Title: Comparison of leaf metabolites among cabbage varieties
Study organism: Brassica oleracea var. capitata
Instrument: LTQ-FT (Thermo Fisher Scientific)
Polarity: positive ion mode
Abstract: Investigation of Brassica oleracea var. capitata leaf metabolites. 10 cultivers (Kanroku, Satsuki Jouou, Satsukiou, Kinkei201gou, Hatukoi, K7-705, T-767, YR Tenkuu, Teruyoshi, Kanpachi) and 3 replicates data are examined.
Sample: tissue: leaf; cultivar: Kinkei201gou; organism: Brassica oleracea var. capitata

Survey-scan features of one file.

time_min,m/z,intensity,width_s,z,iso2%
36.04,617.420,1.4e4,10,-,-
36.04,853.565,1.1e4,28,-,-
36.04,391.284,9.7e3,12,-,-
36.04,712.500,9.6e3,14,-,-
36.04,463.130,9.0e3,14,-,-
36.08,686.483,2.8e4,38,-,-
36.08,545.943,1.7e4,14,-,-
36.08,198.185,1.0e4,16,-,-
36.11,595.471,1.1e4,38,-,-
36.14,308.000,2.4e4,16,-,-
36.14,382.029,2.2e4,24,-,-
36.14,640.286,1.1e4,50,-,-
36.14,712.489,8.1e3,14,-,-
36.14,540.958,7.7e3,10,-,-
36.18,1121.731,2.1e4,37,-,-
36.18,707.449,1.2e4,45,-,-
36.18,810.454,1.1e4,64,-,-
36.18,378.018,7.4e3,24,-,-
36.21,726.326,1.7e4,20,1,-
36.21,703.509,1.1e4,58,-,-
36.24,852.560,1.7e4,60,-,-
36.24,1104.704,1.5e4,27,-,-
36.24,835.518,1.4e4,32,-,-
36.24,726.345,1.2e4,21,-,-
36.27,725.494,2.4e4,54,-,-
36.27,1119.767,1.1e4,16,-,-
36.27,1102.620,9.5e3,34,-,-
36.31,1132.738,2.4e4,161,-,-
36.31,449.266,1.9e4,31,-,-
36.34,1146.754,1.5e4,28,-,-
36.34,267.236,1.5e4,14,-,-
36.37,671.464,1.4e4,62,-,-
36.37,463.130,1.4e4,12,-,-
36.40,609.291,4.2e4,50,1,-
36.40,850.544,2.6e4,46,1,-
36.44,621.353,3.6e4,13,-,-
36.44,418.222,3.3e4,13,-,-
36.44,702.507,2.9e4,65,-,-
36.44,432.238,2.3e4,11,-,-
36.44,574.491,9.7e3,16,-,-
36.47,790.380,5.9e4,9,1,-
36.47,995.453,4.6e4,11,1,-
36.47,266.231,4.3e4,18,-,-
36.47,381.035,3.2e4,7,-,-
36.47,387.170,1.8e4,10,-,-
36.49,266.228,2.7e4,20,-,-
36.49,266.235,2.2e4,12,-,-
36.49,727.510,2.0e4,25,-,-
36.49,271.188,1.9e4,14,-,-
36.49,766.204,1.8e4,15,-,-
36.49,836.537,1.7e4,40,-,-
36.49,280.248,1.6e4,18,-,-
36.52,308.000,2.4e4,12,-,-
36.55,639.258,5.4e4,8,1,-
36.55,504.316,3.9e4,8,-,-
36.55,597.487,1.8e4,12,-,-
36.58,315.093,1.8e4,72,-,-
36.58,380.038,1.8e4,10,-,-
36.61,1124.600,1.5e4,43,-,-
36.64,495.113,3.9e4,17,-,-
36.64,961.558,3.2e4,13,-,-
36.64,610.303,2.2e4,8,-,-
36.64,610.274,2.2e4,46,-,-
36.64,709.447,1.3e4,39,-,-
36.66,861.359,6.1e4,13,1,-
36.66,937.558,5.7e4,8,-,-
36.66,962.562,4.6e4,10,-,-
36.66,959.543,3.7e4,8,-,-
36.69,381.035,4.3e4,30,-,-
36.69,1495.781,3.5e4,17,-,-
36.69,726.326,2.0e4,18,-,-
36.69,253.097,1.9e4,10,-,-
36.72,253.076,2.8e4,15,-,-
36.72,612.206,2.6e4,17,-,-
36.72,253.101,1.4e4,17,-,-
36.75,551.853,2.6e4,100,-,-
36.75,308.000,2.3e4,25,-,-
36.75,377.032,2.1e4,42,-,-
36.75,1123.717,1.9e4,81,-,-
36.75,379.029,1.2e4,49,-,-
36.77,382.029,2.8e4,30,-,-
36.80,223.504,1.6e4,26,-,-
36.80,1123.747,1.0e4,25,-,-
36.83,810.938,1.4e4,70,-,-
36.85,378.040,5.1e4,22,-,-
36.85,811.401,2.7e4,15,-,-
36.94,728.366,1.2e4,62,-,-
36.94,266.227,9.2e3,41,-,-
36.94,709.467,8.4e3,18,-,-
37.00,235.173,8.3e3,26,-,-
37.03,249.206,2.7e4,9,-,-
37.06,382.029,2.7e4,13,-,-
37.06,545.944,1.6e4,17,-,-
37.09,315.092,1.7e4,11,-,-
37.09,1146.753,1.4e4,11,-,-
37.09,223.502,9.3e3,17,-,-
37.09,697.482,7.5e3,13,-,-
37.12,694.452,9.3e3,21,-,-
37.12,540.927,8.5e3,20,-,-
37.15,595.287,1.7e4,11,-,-
37.15,198.185,9.4e3,11,-,-
37.15,469.339,8.2e3,60,-,-
37.18,309.997,1.9e4,65,-,-
37.18,315.093,1.5e4,15,-,-
37.21,726.376,1.1e4,38,-,-
37.21,267.236,8.2e3,21,-,-
37.25,612.289,1.3e4,22,-,-
37.28,710.471,7.4e3,13,-,-
37.34,1495.779,1.7e4,49,-,-
37.34,1147.756,1.1e4,8,-,-
37.34,628.192,1.0e4,17,-,-
37.34,726.471,9.8e3,29,-,-
37.34,726.389,8.6e3,25,-,-
37.34,834.503,7.5e3,13,-,-
37.37,480.157,9.7e3,31,-,-
37.41,541.281,3.4e4,178,-,-
37.41,308.000,2.2e4,28,-,-
37.44,780.554,2.2e4,48,-,-
37.44,835.488,7.8e3,14,-,-
37.47,223.504,1.2e4,28,-,-
37.47,657.265,9.1e3,10,-,-
37.50,308.000,2.3e4,26,-,-
37.50,315.093,1.6e4,166,-,-
37.50,709.496,9.0e3,14,-,-
37.50,253.088,8.2e3,32,-,-
37.53,727.363,5.1e4,233,-,-
37.53,843.454,1.2e4,39,-,-
37.53,811.903,1.2e4,22,-,-
37.57,382.029,2.8e4,25,-,-
37.57,380.037,1.9e4,21,-,-
37.57,641.270,1.7e4,19,-,-
37.57,345.282,8.4e3,14,-,-
37.57,611.263,7.6e3,44,-,-
37.60,609.237,8.4e3,46,-,-
37.63,610.211,1.3e4,22,-,-
37.63,327.271,1.0e4,18,-,-
37.63,672.467,8.7e3,16,-,-
37.63,463.130,8.4e3,10,-,-
37.73,266.232,4.8e4,8,-,-
37.73,378.018,8.2e3,74,-,-
37.77,728.522,1.3e4,72,-,-
37.77,383.367,9.0e3,34,-,-
37.77,708.436,8.8e3,80,-,-
37.80,540.927,1.6e4,14,-,-
37.83,711.486,1.5e4,22,-,-
37.83,710.471,1.1e4,18,-,-
37.83,540.938,9.5e3,14,-,-
37.83,709.496,9.0e3,18,-,-
37.87,834.504,8.5e3,20,-,-
37.90,610.274,1.8e4,30,1,-
37.90,309.997,1.8e4,35,-,-
37.90,389.111,1.2e4,69,-,-
37.90,836.520,1.1e4,24,-,-
37.90,224.186,1.0e4,42,-,-
37.97,345.282,1.2e4,10,-,-
37.97,1124.615,1.1e4,24,-,-
37.97,1102.738,1.0e4,26,-,-
38.00,380.037,2.5e4,22,-,-
38.00,376.022,1.6e4,16,-,-
38.00,378.049,7.4e3,24,-,-
38.04,1102.621,1.4e4,84,-,-
38.04,857.520,8.0e3,22,-,-
38.07,810.454,1.2e4,65,-,-
38.07,1118.793,8.3e3,105,-,-
38.10,376.288,9.2e3,48,-,-
38.14,599.409,5.1e4,14,1,-
38.14,640.287,1.1e4,20,-,-
38.14,696.467,9.5e3,8,-,-
38.14,850.526,8.5e3,14,-,-
38.17,249.206,2.1e4,21,-,-
38.20,382.029,3.0e4,38,-,-
38.20,1495.779,1.4e4,35,-,-
38.20,383.367,1.4e4,20,-,-
38.24,608.268,1.2e4,14,-,-
38.27,223.498,9.1e3,22,-,-
38.31,710.471,1.1e4,24,-,-
38.34,449.266,1.9e4,55,-,-
38.34,545.943,1.4e4,31,-,-
38.34,540.593,1.3e4,61,-,-
38.34,835.490,1.0e4,41,-,-
38.34,853.564,8.3e3,33,-,-
38.38,223.502,1.3e4,24,-,-
38.38,345.282,8.8e3,14,-,-
38.41,609.235,8.7e3,22,-,-
38.41,565.348,7.9e3,27,-,-
38.44,308.000,2.3e4,43,-,-
38.44,834.505,1.3e4,10,-,-
38.44,377.046,1.1e4,20,-,-
38.44,540.604,1.1e4,35,-,-
38.48,836.519,8.1e3,35,-,-
38.51,480.156,1.2e4,31,-,-
38.55,615.404,4.1e4,16,1,-
38.55,309.997,1.8e4,35,-,-
38.55,338.341,1.6e4,22,-,-
38.55,224.185,1.1e4,24,-,-
38.55,810.955,9.8e3,69,-,-
38.55,540.622,8.8e3,33,3,-
38.58,249.206,2.0e4,14,-,-
38.58,379.044,1.3e4,24,-,-
38.58,223.501,9.8e3,16,-,-
38.61,1124.723,1.0e4,24,-,-
38.65,1119.766,1.1e4,105,-,-
38.65,343.266,1.1e4,47,-,-
38.68,381.035,3.8e4,16,-,-
38.68,308.000,2.3e4,28,-,-
38.68,379.029,1.3e4,55,-,-
38.68,834.408,8.5e3,83,-,-
38.72,683.464,1.1e4,79,-,-
38.72,1147.757,1.1e4,20,-,-
38.72,345.282,8.1e3,26,-,-
38.75,610.296,1.7e4,14,-,-
38.75,1218.777,1.0e4,47,-,-
38.75,223.504,9.7e3,18,-,-
38.75,378.018,8.1e3,14,-,-
38.78,382.029,2.6e4,37,-,-
38.82,249.206,1.7e4,14,-,-
38.85,478.293,5.0e4,12,-,-
38.88,540.938,1.0e4,45,-,-
38.95,266.232,4.5e4,37,-,-
38.95,382.029,2.6e4,8,-,-
38.95,852.561,2.3e4,154,-,-
38.95,545.944,1.3e4,20,-,-
38.99,253.086,4.0e4,96,1,-
38.99,376.021,1.3e4,59,-,-
38.99,610.306,1.2e4,32,-,-
38.99,696.468,1.1e4,22,-,-
38.99,540.622,7.5e3,14,-,-
39.02,726.469,9.4e3,18,-,-
39.02,759.482,8.4e3,8,-,-
39.02,469.339,8.1e3,26,-,-
39.05,607.265,3.5e4,57,-,-
39.05,1123.717,1.7e4,45,-,-
39.05,609.238,1.2e4,22,-,-
39.05,1123.750,8.4e3,20,-,-
39.05,378.018,8.0e3,26,-,-
39.09,376.042,6.0e4,175,-,-
39.09,266.232,4.0e4,26,-,-
39.09,541.614,1.2e4,24,-,-
39.09,575.503,9.3e3,12,-,-
39.12,1101.616,1.8e4,97,1,-
39.12,611.263,7.5e3,30,-,-
39.15,579.366,1.1e4,57,-,-
39.15,853.565,9.2e3,16,-,-
39.15,223.499,8.2e3,16,-,-
39.19,376.287,1.0e4,16,-,-
39.22,381.035,3.2e4,8,-,-
39.22,380.040,1.9e4,32,-,-
39.22,781.557,1.2e4,24,-,-
39.26,836.538,2.7e4,312,-,-
39.26,1124.753,8.7e3,76,-,-
39.26,717.470,8.2e3,20,-,-
39.29,308.000,3.1e4,18,-,-
39.29,377.047,1.3e4,60,-,-
39.29,565.350,8.9e3,20,-,-
39.32,541.281,3.7e4,97,-,-
39.32,382.029,2.8e4,26,-,-
39.32,812.420,1.3e4,58,-,-
39.32,811.876,9.4e3,28,-,-
39.32,224.186,8.9e3,14,-,-
39.36,707.450,1.5e4,30,-,-
39.36,811.901,1.1e4,30,-,-
39.39,338.341,2.2e4,16,-,-
39.39,463.130,1.3e4,10,-,-
39.39,376.287,8.8e3,14,-,-
39.42,724.456,1.5e4,44,-,-
39.42,480.157,1.4e4,18,-,-
39.42,640.286,1.1e4,52,-,-
39.42,810.956,8.8e3,70,-,-
39.42,628.195,7.4e3,22,-,-
39.46,381.028,8.7e3,28,-,-
39.49,338.341,3.0e4,12,-,-
39.49,198.185,1.0e4,20,-,-
39.52,389.112,1.6e4,106,-,-
39.52,327.271,1.6e4,68,-,-
39.52,707.493,9.8e3,101,-,-
39.56,266.232,3.9e4,10,-,-
39.56,308.000,2.3e4,24,-,-
39.56,615.404,1.4e4,30,-,-
39.59,223.501,1.2e4,45,-,-
39.59,819.416,1.1e4,18,-,-
39.59,1134.744,1.0e4,60,-,-
39.65,709.496,1.5e4,16,-,-
39.65,376.021,9.5e3,25,-,-
39.65,1101.767,8.6e3,64,-,-
39.65,610.306,8.3e3,25,-,-
39.65,1125.611,7.4e3,34,-,-
39.69,469.353,5.2e4,16,-,-
39.69,249.206,1.8e4,56,-,-
39.69,671.392,9.5e3,30,-,-
39.69,727.328,8.8e3,25,-,-
39.69,239.212,7.3e3,12,-,-
39.72,818.914,2.1e4,28,-,-
39.75,266.232,3.7e4,10,-,-
39.75,1102.820,1.4e4,14,-,-
39.75,728.365,1.2e4,43,-,-
39.75,224.185,1.1e4,74,-,-
39.79,810.399,4.5e4,309,1,-
39.79,338.341,2.6e4,12,-,-
39.79,540.593,1.2e4,57,-,-
39.79,1102.571,1.1e4,21,-,-
39.79,391.284,8.8e3,24,-,-
39.82,288.253,1.6e4,12,-,-
39.82,383.367,1.5e4,48,-,-
39.82,1123.717,1.3e4,28,-,-
39.82,598.490,1.3e4,102,-,-
39.82,685.496,9.3e3,86,-,-
39.85,709.467,1.5e4,25,-,-
39.85,835.490,1.0e4,54,-,-
39.88,266.232,3.6e4,22,-,-
39.88,520.322,1.8e4,8,-,-
39.88,834.504,1.2e4,33,-,-
39.92,641.402,2.1e4,37,-,-
39.92,836.521,1.1e4,57,-,-
39.92,811.903,1.0e4,16,-,-
39.95,469.353,6.1e4,24,-,-
39.95,382.029,3.1e4,49,-,-
39.95,546.277,1.3e4,22,-,-
39.95,376.021,1.1e4,39,-,-
39.98,338.341,3.5e4,12,-,-
39.98,541.281,2.9e4,37,-,-
39.98,308.000,2.5e4,18,-,-
39.98,726.471,1.1e4,51,-,-
39.98,759.480,8.7e3,10,-,-
40.01,835.518,2.0e4,43,-,-
40.01,685.466,1.2e4,26,-,-
40.01,1139.570,7.4e3,14,-,-
40.05,1119.650,1.8e4,166,-,-
40.05,1104.707,1.4e4,45,-,-
40.05,1134.745,1.0e4,56,-,-
40.05,545.943,9.7e3,35,-,-
40.08,1315.739,1.2e4,22,-,-
40.11,835.535,5.0e4,451,-,-
40.11,609.302,2.8e4,1409,-,-
40.11,565.349,1.1e4,18,-,-
40.11,1147.758,1.0e4,23,-,-
40.15,1219.779,1.2e4,39,-,-
40.15,1317.750,9.9e3,31,1,-
40.18,309.997,2.7e4,112,-,-
40.21,781.557,1.3e4,14,-,-
40.21,710.470,1.2e4,22,-,-
40.21,223.501,9.6e3,22,-,-
40.21,376.305,9.5e3,14,-,-
40.21,835.492,9.4e3,12,-,-
40.21,1218.775,9.0e3,20,-,-
40.21,685.508,8.1e3,31,-,-
40.25,345.282,1.2e4,35,-,-
40.25,378.018,1.0e4,20,-,-
40.25,381.028,9.0e3,16,-,-
40.28,376.042,6.2e4,88,-,-
40.28,339.345,1.3e4,38,-,-
40.28,343.266,1.3e4,55,-,-
40.28,540.601,1.1e4,20,-,-
40.28,540.927,9.8e3,50,-,-
40.28,540.622,7.8e3,31,-,-
40.31,747.519,8.1e3,12,-,-
40.34,1124.722,1.4e4,27,-,-
40.34,379.043,1.3e4,14,-,-
40.34,610.306,1.1e4,75,-,-
40.34,447.250,8.4e3,18,-,-
40.38,469.353,5.8e4,23,-,-
40.38,415.209,4.7e4,13,-,-
40.38,381.035,3.9e4,33,-,-
40.41,433.240,5.0e4,6,-,-
40.41,1495.785,1.7e4,108,-,-
40.41,833.541,1.2e4,18,-,-
40.41,377.047,1.2e4,17,-,-
40.41,696.468,1.2e4,67,-,-
40.41,672.468,1.0e4,29,-,-
40.41,847.535,9.2e3,41,-,-
40.44,565.350,1.5e4,65,-,-
40.44,726.493,1.3e4,11,-,-
40.44,223.503,1.1e4,19,-,-
40.47,649.385,4.5e4,13,1,-
40.47,446.254,3.5e4,15,-,-
40.47,432.225,3.1e4,13,-,-
40.47,299.149,1.7e4,11,-,-
40.47,376.305,1.7e4,9,-,-
40.47,867.373,1.6e4,9,-,-
40.47,846.396,1.5e4,7,-,-
40.50,1023.486,6.1e4,15,1,21
40.50,794.236,2.7e4,15,-,-
40.50,790.203,2.2e4,13,1,87
40.50,460.269,1.9e4,13,-,-
40.50,759.481,1.3e4,51,-,-
40.50,378.018,1.1e4,11,-,-
40.53,253.086,2.8e4,17,-,-
40.53,224.186,1.3e4,41,-,-
40.53,596.475,1.1e4,23,-,-
40.53,532.271,1.1e4,13,-,-
40.53,540.958,9.0e3,15,-,-
40.56,338.342,3.8e4,40,-,-
40.56,532.348,2.5e4,13,-,-
40.56,515.321,2.4e4,9,-,-
40.56,575.503,1.7e4,54,-,-
40.56,432.247,1.7e4,17,-,-
40.56,497.311,1.6e4,11,-,-
40.56,609.238,1.2e4,70,-,-
40.59,551.351,3.5e4,27,1,-
40.59,327.271,1.5e4,20,-,-
40.59,315.093,1.5e4,31,-,-
